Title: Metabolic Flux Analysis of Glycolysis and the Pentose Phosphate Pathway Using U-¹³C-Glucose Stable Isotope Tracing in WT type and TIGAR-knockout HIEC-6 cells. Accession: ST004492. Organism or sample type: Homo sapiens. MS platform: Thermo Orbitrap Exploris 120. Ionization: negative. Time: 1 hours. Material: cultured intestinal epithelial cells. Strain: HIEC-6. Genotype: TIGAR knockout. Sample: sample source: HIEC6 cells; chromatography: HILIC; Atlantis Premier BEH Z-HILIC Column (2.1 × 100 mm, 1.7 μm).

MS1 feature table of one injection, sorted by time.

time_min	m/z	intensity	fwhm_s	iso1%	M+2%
0.36	465.3043	1.8e5	2	-	-
0.36	585.2081	1.7e5	2	52	-
0.36	311.2955	7.1e5	2	22	-
0.36	337.2054	3.8e5	2	-	-
0.36	337.3113	3.5e5	2	27	-
0.36	447.2704	3.0e5	3	-	-
0.36	460.2240	2.6e5	3	-	-
0.36	427.2005	2.3e5	2	-	-
0.36	333.2800	2.1e5	2	-	-
0.36	375.2415	2.0e5	3	-	-
0.37	658.5165	1.1e6	2	51	-
0.37	309.2800	9.9e5	3	20	-
0.37	321.2106	4.3e5	2	-	-
0.37	297.2799	4.1e5	3	-	-
0.37	454.1950	2.6e5	3	-	-
0.37	697.4681	2.3e5	1	-	-
0.37	409.2359	2.3e5	3	-	-
0.37	459.2269	1.9e5	3	-	-
0.37	293.1796	2.0e6	2	18	-
0.37	224.0279	8.4e5	5	9	-
0.37	307.2642	6.8e5	3	19	-
0.37	656.5008	3.8e5	2	-	-
0.37	395.2436	3.4e5	3	-	-
0.37	167.1442	2.3e5	2	-	-
0.37	893.6099	2.3e5	3	73	-
0.37	240.0592	2.1e5	5	-	-
0.37	239.0674	1.9e5	1	-	-
0.38	305.2486	1.6e6	2	22	-
0.38	279.1636	1.5e6	2	22	-
0.38	363.2516	1.4e6	3	23	-
0.38	239.0597	1.2e6	4	-	-
0.38	630.4849	1.0e6	2	43	-
0.38	561.4865	6.3e5	2	-	-
0.38	295.2642	6.3e5	2	-	-
0.38	341.2696	6.2e5	3	-	-
0.38	669.4370	5.4e5	1	41	-
0.38	353.2003	4.8e5	3	-	-
0.38	585.5098	4.8e5	2	40	38
0.38	613.5410	4.6e5	2	-	-
0.38	331.2642	4.4e5	2	-	-
